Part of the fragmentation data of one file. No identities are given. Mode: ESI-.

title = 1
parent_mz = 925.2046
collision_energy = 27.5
MZ	Abundance
151.0025	13
163.0027	4
178.9977	6
243.0297	10
255.0297	21
271.0249	44
300.0275	75
301.0353	51
314.0435	5
447.0934	100
477.1041	9

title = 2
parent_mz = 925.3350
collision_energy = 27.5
MZ	Abundance
71.0124	48
71.0487	20
72.9917	12
73.0280	73
81.0332	9
83.0124	21
85.0279	16
87.0072	7
89.0229	27
97.0280	15
101.0230	69
113.0231	58
115.0388	99
119.0335	14
125.0231	38
143.0336	10
149.0442	8
161.0444	26
179.0555	9
191.1434	52
235.1335	53
253.1444	28
367.1398	68
395.1329	8
397.1867	100
415.1981	33
423.1303	16
457.2074	90

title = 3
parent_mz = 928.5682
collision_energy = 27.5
MZ	Abundance
78.9576	45
96.9682	5
152.9947	100
171.0053	4
415.2492	4
433.2360	40

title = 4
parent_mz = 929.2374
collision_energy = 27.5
MZ	Abundance
93.0330	10
217.0503	6
227.0346	27
229.0869	6
255.0298	55
256.0372	4
284.0327	86
285.0406	17
291.0872	7
335.0779	6
593.1518	100
739.1917	5

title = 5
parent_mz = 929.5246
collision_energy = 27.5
MZ	Abundance
107.0489	4
245.1910	20
247.2065	13
319.1366	4
337.1471	4
363.1278	6
549.3399	17
567.3513	40
593.3306	19
637.3203	100

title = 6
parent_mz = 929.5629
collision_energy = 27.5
MZ	Abundance
117.0332	21
119.0489	23
121.0282	7
145.0283	49
163.0390	12
415.2492	100

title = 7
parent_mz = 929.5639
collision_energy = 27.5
MZ	Abundance
117.0333	21
118.0413	3
119.0489	25
121.0282	7
145.0283	52
162.0312	3
163.0390	13
415.2492	100

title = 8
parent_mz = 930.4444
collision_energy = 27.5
MZ	Abundance
87.0549	7
113.0343	8
115.0865	10
125.0343	11
127.0498	8
128.0341	30
129.1020	7
140.0706	6
155.0813	7
155.1179	8
165.1023	11
182.1286	10
184.1090	8
197.1642	8
200.1398	17
211.1447	6
268.2022	10
281.1983	16
286.1036	9
299.2083	9
318.0760	15
320.0920	21
325.1882	8
368.2303	52
577.3724	100
609.3462	9
611.3601	87
930.4446	34

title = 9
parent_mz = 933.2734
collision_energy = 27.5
MZ	Abundance
71.0124	25
73.0280	14
81.0332	8
85.0280	100
87.0072	29
95.0123	23
97.0282	10
101.0231	14
109.0283	13
111.0076	11
113.0231	49
115.0025	20
127.0389	37
139.0025	19
145.0495	9
155.0337	10
157.0132	24
199.0245	25
217.0353	39
259.0462	16
345.0819	37
363.0933	25
423.1143	13
509.1469	15
527.1618	41
829.2288	12
915.2639	24
933.2756	40

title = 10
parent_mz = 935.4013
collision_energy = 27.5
MZ	Abundance
78.9576	100
96.9682	15
100.0390	4
241.0116	23
259.0225	4
376.2263	3
394.2363	3
556.2885	9
598.3021	3
638.1344	6
935.4010	50

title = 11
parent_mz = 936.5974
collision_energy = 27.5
MZ	Abundance
117.0333	15
119.0489	22
121.0283	7
145.0284	41
163.0391	11
416.2529	5
417.2648	100

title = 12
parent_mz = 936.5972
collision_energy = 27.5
MZ	Abundance
117.0333	20
119.0489	27
121.0282	7
145.0283	44
163.0390	12
416.2529	4
417.2647	100

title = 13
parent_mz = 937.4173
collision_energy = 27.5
MZ	Abundance
78.9576	100
96.9682	15
100.0390	4
241.0115	24
259.0226	5
378.2413	5
558.3049	10
600.3141	5
638.1352	7
937.4174	56

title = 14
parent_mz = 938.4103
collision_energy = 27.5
MZ	Abundance
128.0341	16
150.0162	17
167.0428	41
175.0480	4
181.0587	12
193.0586	24
207.0381	15
219.0382	6
221.0544	8
225.0320	5
236.0649	45
238.0807	8
248.0653	4
250.0810	5
294.0708	12
326.0430	100
328.0586	46
938.4097	24

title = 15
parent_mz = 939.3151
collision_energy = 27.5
MZ	Abundance
72.9917	4
107.0489	9
133.0647	5
149.0597	24
177.0548	18
179.0341	25
239.0559	100

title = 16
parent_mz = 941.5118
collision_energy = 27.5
MZ	Abundance
71.0124	6
177.0910	4
192.1149	7
220.1464	41
221.1542	100
236.1051	81
293.1760	54

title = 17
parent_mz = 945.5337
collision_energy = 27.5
MZ	Abundance
78.9576	47
96.9682	6
152.9947	100
171.0052	4
431.2185	38

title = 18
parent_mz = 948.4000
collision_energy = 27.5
MZ	Abundance
74.0234	4
85.0393	6
87.0548	5
97.0393	5
113.0345	5
115.0864	4
128.0343	20
143.0450	21
155.0820	5
165.1027	6
167.0817	5
179.0455	7
182.1289	5
183.1131	5
184.1081	6
197.1668	4
200.1398	9
254.0789	6
268.2031	7
272.0886	32
281.1990	6
299.2098	6
304.0615	25
338.0481	15
368.2314	29
577.3727	100
609.3469	10
948.3951	19

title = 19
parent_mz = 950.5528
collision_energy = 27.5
MZ	Abundance
78.9576	61
96.9682	5
135.0439	3
152.9948	100
161.0231	3
171.0056	3
431.2190	58

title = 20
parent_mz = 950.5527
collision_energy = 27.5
MZ	Abundance
78.9576	44
96.9683	6
152.9948	100
171.0056	4
431.2190	42

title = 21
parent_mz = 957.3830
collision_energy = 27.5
MZ	Abundance
78.9576	100
96.9681	10
241.0117	20
384.1924	4
416.2175	7
556.2938	10
598.3029	4
692.2988	9
736.2952	6
957.3830	81

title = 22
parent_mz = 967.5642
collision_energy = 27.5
MZ	Abundance
71.0124	22
73.0280	4
85.0280	5
87.0072	6
89.0229	26
97.0281	4
101.0230	22
113.0230	11
119.0337	7
125.0231	11
143.0339	3
161.0444	6
165.1277	9
179.0551	5
235.0818	9
247.1702	13
247.2065	6
273.1861	3
277.2173	66
287.0779	3
291.1609	17
291.1968	35
305.0877	3
397.1353	100
415.1460	34
675.3590	5

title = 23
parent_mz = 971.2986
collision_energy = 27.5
MZ	Abundance
124.0151	8
137.0233	9
148.0156	8
149.0234	7
150.0313	18
151.0388	19
152.0104	27
162.0312	37
163.0391	7
165.0547	10
167.0342	43
176.0107	19
177.0183	11
177.0544	8
178.0263	33
179.0341	10
180.0420	84
191.0341	15
193.0501	33
195.0656	100
209.0451	7
387.1092	96
389.1249	40
551.1573	17
579.2253	11
581.1680	24
583.1827	67
745.2147	7

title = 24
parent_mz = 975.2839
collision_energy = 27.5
MZ	Abundance
71.0124	23
73.0280	12
81.0332	19
83.0488	12
85.0281	100
89.0230	10
93.0332	27
95.0124	73
99.0438	18
101.0231	13
109.0282	40
111.0074	28
113.0231	47
127.0388	69
137.0232	15
139.0025	47
145.0495	24
155.0340	23
199.0242	89
345.0829	28
387.0937	58
405.1041	43
465.1245	18
551.1622	31
569.1727	46
871.2363	15
957.2733	33
975.2847	44

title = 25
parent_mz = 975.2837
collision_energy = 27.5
MZ	Abundance
71.0124	20
73.0282	12
81.0332	18
83.0488	14
85.0281	100
89.0229	11
93.0332	21
95.0124	63
99.0437	18
101.0230	12
109.0282	37
111.0074	27
113.0231	45
127.0387	70
137.0233	12
139.0025	51
145.0495	27
155.0340	27
199.0240	92
345.0829	23
387.0938	58
405.1038	43
465.1252	13
551.1616	32
569.1725	49
871.2393	19
957.2734	49
975.2817	35

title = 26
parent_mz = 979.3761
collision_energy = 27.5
MZ	Abundance
121.0280	3
134.0361	3
136.0155	7
137.0231	4
145.0282	6
146.0363	3
150.0310	6
151.0386	7
159.0440	3
161.0231	6
162.0311	9
177.0552	4
189.0553	6
195.0658	4
663.2595	5
681.2667	3
741.2908	13
801.3134	100
889.3519	8
901.3418	7
949.3707	11
961.3688	7
979.3812	6

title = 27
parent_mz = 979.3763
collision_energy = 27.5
MZ	Abundance
134.0361	4
136.0159	7
137.0237	4
145.0284	7
150.0310	7
151.0390	4
159.0437	3
160.0525	3
161.0237	8
162.0311	10
165.0549	4
177.0549	3
189.0548	4
195.0654	5
663.2604	5
681.2712	5
741.2916	11
801.3132	100
802.3164	3
841.3259	4

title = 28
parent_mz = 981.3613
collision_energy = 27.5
MZ	Abundance
71.0123	8
73.0279	5
85.0280	4
89.0230	6
101.0231	8
113.0231	5
137.0235	3
148.0517	12
151.0391	12
199.0764	4
214.0993	4
271.1704	22
277.1442	12
279.1602	6
289.1811	72
315.1607	14
333.1717	9
367.1391	4
451.2336	26
495.2236	100
513.2331	16
539.2150	5
557.2243	58

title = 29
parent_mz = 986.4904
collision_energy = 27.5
MZ	Abundance
74.0233	9
86.0232	3
99.0550	10
128.0341	27
135.0552	4
143.0451	37
146.0449	4
160.0063	12
167.0453	4
177.0330	4
179.0452	9
210.0878	7
254.0781	9
272.0889	18
288.0663	6
306.0766	100

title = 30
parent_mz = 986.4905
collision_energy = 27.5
MZ	Abundance
74.0234	9
86.0234	3
99.0550	10
128.0341	28
141.0658	3
143.0450	38
153.0653	4
160.0063	10
167.0454	3
177.0328	3
179.0453	9
210.0877	9
254.0777	10
272.0889	19
288.0667	7
306.0766	100

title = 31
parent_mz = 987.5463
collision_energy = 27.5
MZ	Abundance
74.9405	26
75.0074	22
204.1199	24
277.2181	29
293.2122	100
294.2930	23
397.1353	61
528.4424	28
649.7982	33
673.3542	34
987.5497	71

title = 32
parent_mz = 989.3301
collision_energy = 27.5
MZ	Abundance
83.0123	3
97.0281	7
108.0203	3
109.0281	25
121.0283	4
123.0439	18
125.0232	17
137.0231	11
149.0232	4
151.0389	9
159.0442	4
161.0598	5
164.0102	4
165.0184	5
175.0394	3
176.0471	8
179.0344	6
187.0393	6
188.0472	3
191.0706	22
203.0707	15
205.0504	7
221.0816	4
245.0818	17
289.0719	100
345.1341	7
375.1449	29
537.1979	11

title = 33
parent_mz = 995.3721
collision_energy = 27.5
MZ	Abundance
80.9342	6
136.0152	6
140.8393	5
145.0280	7
149.0237	6
150.0320	7
151.0392	11
161.0233	7
210.2393	5
243.0644	6
453.1715	6
535.2014	8
541.3308	6
561.2133	21
570.5585	6
595.2198	100
605.7875	6
817.3087	77

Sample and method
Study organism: Ginkgo biloba
MS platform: Q Exactive
Dataset: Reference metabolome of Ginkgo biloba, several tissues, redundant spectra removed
